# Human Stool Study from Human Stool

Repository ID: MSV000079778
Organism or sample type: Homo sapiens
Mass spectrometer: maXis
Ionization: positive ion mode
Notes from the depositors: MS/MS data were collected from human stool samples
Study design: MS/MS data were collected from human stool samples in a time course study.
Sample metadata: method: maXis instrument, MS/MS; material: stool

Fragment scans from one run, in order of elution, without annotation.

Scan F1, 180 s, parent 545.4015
  (190.130 118)
  (190.929 113)
  (226.906 113)
  (233.043 102)
  (287.167 111)
  (301.216 143)
  (376.020 104)
  (458.779 109)
  (529.124 133)
  (545.401 999)

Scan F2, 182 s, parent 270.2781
  (109.103 182)
  (131.103 169)
  (133.977 224)
  (145.102 283)
  (157.102 158)
  (169.058 158)
  (199.114 182)
  (201.168 301)
  (258.197 162)
  (270.279 999)

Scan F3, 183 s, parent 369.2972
  (122.975 118)
  (135.012 149)
  (255.095 154)
  (315.297 119)
  (327.232 241)
  (328.230 151)
  (329.246 149)
  (331.275 114)
  (367.313 123)
  (369.298 999)

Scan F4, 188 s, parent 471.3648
  (140.002 85)
  (161.133 103)
  (185.889 95)
  (191.910 87)
  (201.855 101)
  (221.025 89)
  (256.921 87)
  (258.091 85)
  (469.388 104)
  (471.364 999)

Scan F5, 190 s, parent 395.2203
  (156.978 425)
  (158.994 999)
  (170.995 670)
  (173.008 473)
  (174.990 705)
  (177.001 450)
  (184.984 524)
  (185.009 502)
  (189.003 855)
  (313.165 443)

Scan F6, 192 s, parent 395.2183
  (156.976 424)
  (158.994 633)
  (170.994 492)
  (173.009 609)
  (174.989 999)
  (176.988 506)
  (185.010 629)
  (189.005 902)
  (313.166 482)
  (331.177 739)

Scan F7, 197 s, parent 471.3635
  (124.084 84)
  (159.113 113)
  (191.998 91)
  (199.036 94)
  (281.099 103)
  (306.048 98)
  (345.783 91)
  (366.883 95)
  (396.944 100)
  (471.363 999)

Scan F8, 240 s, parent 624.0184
  (352.931 31)
  (393.970 55)
  (415.967 35)
  (455.985 43)
  (476.005 42)
  (477.995 76)
  (478.990 38)
  (540.007 140)
  (558.010 50)
  (622.031 999)

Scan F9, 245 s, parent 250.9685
  (97.991 216)
  (99.989 143)
  (115.959 999)
  (116.966 130)
  (122.000 106)
  (133.968 111)
  (147.033 104)
  (168.914 135)
  (188.964 124)
  (203.938 180)

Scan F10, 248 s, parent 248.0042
  (99.006 150)
  (115.070 135)
  (115.960 999)
  (133.966 145)
  (154.946 126)
  (162.929 124)
  (185.927 129)
  (203.940 126)
  (206.899 141)
  (214.965 152)

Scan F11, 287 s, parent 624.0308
  (291.934 34)
  (393.966 53)
  (413.970 34)
  (455.983 58)
  (477.991 56)
  (540.007 145)
  (541.012 45)
  (558.019 88)
  (622.029 999)
  (624.033 40)

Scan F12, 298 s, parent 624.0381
  (291.944 40)
  (331.952 44)
  (393.971 62)
  (415.969 35)
  (455.986 42)
  (475.993 72)
  (477.988 51)
  (540.004 192)
  (558.015 46)
  (622.029 999)
